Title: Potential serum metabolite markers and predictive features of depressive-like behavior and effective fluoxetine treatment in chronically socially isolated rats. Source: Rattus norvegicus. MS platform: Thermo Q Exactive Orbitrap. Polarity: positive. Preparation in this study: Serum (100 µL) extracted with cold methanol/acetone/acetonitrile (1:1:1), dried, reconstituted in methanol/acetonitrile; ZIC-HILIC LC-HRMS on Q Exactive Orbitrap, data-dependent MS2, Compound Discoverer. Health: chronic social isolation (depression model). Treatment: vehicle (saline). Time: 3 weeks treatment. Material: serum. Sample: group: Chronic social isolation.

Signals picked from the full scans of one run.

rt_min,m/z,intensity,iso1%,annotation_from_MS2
11.18,645.896,3.4e6,-,
11.18,135.003,2.7e6,-,
11.24,64.016,2.9e8,3,
11.24,226.951,2.0e8,3,
11.24,132.003,3.1e7,3,
11.24,106.045,9.4e6,2,
11.24,90.055,6.8e6,-,
11.24,240.967,5.8e6,-,
11.24,376.941,3.7e6,-,
11.24,172.979,2.4e6,-,
11.24,159.967,1.8e6,-,
11.29,134.019,3.6e7,-,
11.29,269.993,2.0e7,-,
11.29,300.004,1.3e7,-,
11.29,473.955,6.7e6,-,
11.29,405.968,6.0e6,-,
11.29,541.943,5.5e6,-,
11.29,337.980,4.4e6,-,
11.29,232.016,3.9e6,-,
11.29,609.929,3.8e6,-,
11.29,367.991,3.7e6,-,
11.29,677.917,3.6e6,-,
11.29,435.978,3.5e6,-,
11.29,503.966,3.4e6,-,
11.29,202.006,3.0e6,-,
11.29,745.904,2.7e6,-,
11.29,813.891,2.4e6,-,
11.29,639.940,2.2e6,-,
11.29,64.018,2.2e6,-,
11.35,571.953,2.4e6,-,
11.40,132.077,2.0e8,5,C4H10N3O2+
11.40,154.058,4.2e7,5,
11.40,176.040,3.3e7,-,
11.40,312.015,7.2e6,-,
11.40,244.027,4.4e6,-,
11.40,219.071,3.2e6,-,
11.40,197.089,3.0e6,-,
11.40,114.066,1.7e6,-,
11.51,430.913,6.3e7,-,
11.51,498.900,4.3e7,8,
11.51,566.887,3.4e7,8,
11.51,634.875,2.7e7,9,
11.51,702.862,1.8e7,-,
11.51,770.849,1.4e7,12,
11.51,838.836,1.0e7,15,
11.51,136.048,7.1e6,-,
11.51,444.928,4.3e6,8,
11.51,736.855,3.8e6,11,
11.51,804.843,3.8e6,13,
11.51,363.929,3.6e6,-,
11.51,512.916,3.5e6,12,
11.51,580.903,3.0e6,11,
11.51,668.868,2.8e6,-,
11.51,308.954,2.7e6,7,
11.51,648.890,2.5e6,12,
11.51,872.830,2.4e6,-,
11.51,64.018,2.2e6,6,
11.51,132.102,2.2e6,-,C6H14NO2+
11.51,144.102,2.1e6,-,
11.51,716.877,1.9e6,-,
11.67,116.070,2.1e6,-,
11.72,214.006,1.3e7,-,
11.72,192.024,1.2e7,-,
11.72,281.993,1.1e7,7,
11.72,148.060,7.0e6,-,C5H9NO4 [M+H]+
11.72,118.061,4.9e6,-,C3H8N3O2+
11.72,349.980,4.4e6,-,
11.72,417.968,4.2e6,-,
11.72,485.955,3.4e6,10,
11.72,553.942,2.5e6,-,
11.72,162.025,2.3e6,-,
11.72,621.929,1.9e6,-,
11.78,64.016,1.8e8,-,
11.78,173.029,4.6e6,-,
11.83,132.102,2.4e6,-,
11.94,327.014,1.0e7,8,
11.94,395.002,4.6e6,-,
11.94,230.095,2.5e6,9,Ergothioneine; C9H16N3O2S [M]+
11.94,530.976,2.4e6,-,
11.94,252.077,2.2e6,-,
12.00,147.076,1.8e8,6,Glutamine; C5H10N2O3 [M+H]+
12.00,191.040,1.2e8,6,
12.00,130.050,1.2e8,-,
12.00,83.060,7.4e7,5,
12.00,169.058,3.2e7,5,
12.00,84.044,9.5e6,4,C4H6NO+
12.00,171.076,8.8e6,7,
12.00,259.027,7.5e6,7,
12.00,101.071,1.8e6,-,
12.05,120.003,4.8e6,-,
12.10,76.039,1.2e7,4,
12.10,166.053,7.7e6,5,Methionine sulfoxide; C5H11NO3S [M+H]+
12.10,188.035,2.9e6,-,
12.10,210.017,2.7e6,5,
12.16,64.016,8.3e6,-,
12.16,81.045,6.6e6,-,C4H5N2+
12.16,162.112,2.8e6,-,C7H16NO3+
12.16,95.060,2.7e6,-,C5H7N2+
12.16,100.076,2.6e6,-,
12.21,106.050,9.8e7,3,
12.21,133.061,2.2e7,5,
12.21,212.100,9.9e6,-,
12.21,150.013,8.7e6,3,
12.21,190.118,6.5e6,-,
12.21,118.086,5.0e6,-,
12.21,88.039,4.3e6,4,
12.21,110.057,3.8e6,-,
12.21,177.024,3.7e6,-,
12.21,60.045,3.1e6,-,
12.21,132.102,2.9e6,-,C6H14NO2+
12.21,173.092,2.1e6,-,C7H13N2O3+
12.21,155.042,1.7e6,-,
12.27,84.064,3.3e6,-,
12.32,134.045,2.6e6,4,C4H7NO4 [M+H]+
12.60,81.045,6.3e6,-,
12.60,74.096,2.0e6,-,
12.65,205.082,3.1e6,7,Glutamylglycine; C7H12N2O5 [M+H]+
12.76,83.060,8.0e7,-,
12.76,176.103,8.0e7,7,C6H13N3O3 [M+H]+
12.76,159.076,5.5e7,7,
12.76,198.085,2.7e7,6,
12.76,113.071,4.5e6,7,C5H9N2O+
12.76,116.070,3.5e6,7,
12.76,122.081,2.2e6,-,
12.76,70.065,1.7e6,3,
12.82,81.045,6.6e6,5,
12.82,95.060,2.7e6,-,C5H7N2+
12.82,132.102,2.4e6,-,
13.04,276.118,3.5e6,11,C10H18N3O6+
13.04,216.063,1.7e6,-,
13.21,83.060,5.9e7,-,
13.32,74.096,1.7e6,-,
13.38,81.045,6.0e6,5,
13.38,255.064,4.0e6,8,
13.38,118.086,2.8e6,-,
13.82,100.076,3.1e6,-,
13.82,118.086,2.8e6,-,C5H12NO2+
13.82,74.096,2.4e6,-,
13.87,245.185,3.2e6,13,C12H25N2O3+
13.93,83.060,8.4e7,4,
13.93,104.107,2.3e6,6,
13.98,258.110,1.9e8,9,C8H21NO6P+
13.98,280.091,2.1e7,8,Glycero-3-phosphocholine; C8H20NO6P [M+Na]+
13.98,537.194,9.8e6,18,C16H40N2NaO12P2+
13.98,515.212,5.4e6,18,C16H41N2O12P2+
13.98,184.073,2.0e6,6,C5H15NO4P+
14.09,95.060,3.0e6,-,C5H7N2+
14.09,132.102,1.9e6,-,
14.15,182.985,5.6e6,5,
14.15,144.982,3.3e6,4,
14.15,197.001,2.2e6,5,
14.15,154.990,1.8e6,-,
14.20,83.060,7.5e7,5,
14.31,81.045,4.8e6,-,
14.59,182.985,3.0e6,-,
14.59,144.982,1.9e6,-,
14.65,84.064,2.7e6,-,
14.65,151.035,2.6e6,-,
14.76,74.096,2.0e6,-,
14.81,81.045,5.6e6,-,
14.81,118.086,2.1e6,-,C5H12NO2+
14.81,132.102,1.8e6,-,
14.87,83.060,5.6e7,-,
14.87,151.035,4.0e6,5,
14.87,100.075,3.2e6,-,
14.92,203.150,1.1e7,8,C8H18N4O2 [M+H]+
15.30,81.045,5.5e6,-,
15.36,83.060,6.2e7,-,
15.36,188.139,1.7e7,9,C8H18N3O2+
15.36,74.096,2.3e6,-,
15.36,118.086,2.1e6,-,C5H12NO2+
15.36,132.102,1.7e6,-,
15.41,81.045,5.5e6,-,
15.41,189.134,1.8e6,7,
15.80,174.123,2.2e6,7,
15.85,100.075,3.5e6,-,C5H10NO+
15.85,74.096,2.5e6,-,
15.85,203.139,2.0e6,10,C9H19N2O3+
15.91,170.092,1.7e7,8,
15.91,124.087,4.3e6,6,C6H10N3+
15.91,189.134,3.8e6,8,C7H17N4O2+
16.02,84.064,3.1e6,-,
16.13,156.077,1.6e8,7,histidine; C6H9N3O2 [M+H]+
16.13,110.071,3.9e7,6,C5H8N3+
16.13,165.088,3.0e7,-,
16.13,118.079,1.0e7,-,
16.13,178.058,3.2e6,11,
16.13,157.074,1.8e6,6,
16.18,84.064,3.6e6,-,
16.35,81.045,5.5e6,-,
16.40,161.128,8.0e6,7,N-Methyllysine; C7H16N2O2 [M+H]+
16.40,175.143,7.3e6,9,C8H19N2O2+
16.40,130.086,1.8e6,-,
16.51,175.119,2.7e8,7,C6H15N4O2+
16.51,185.127,1.6e7,-,
16.51,349.229,5.5e6,11,C12H29N8O4+
16.51,130.097,4.4e6,6,
16.51,158.092,3.9e6,7,
16.51,176.116,3.8e6,7,
16.51,116.070,3.5e6,4,C5H10NO2+
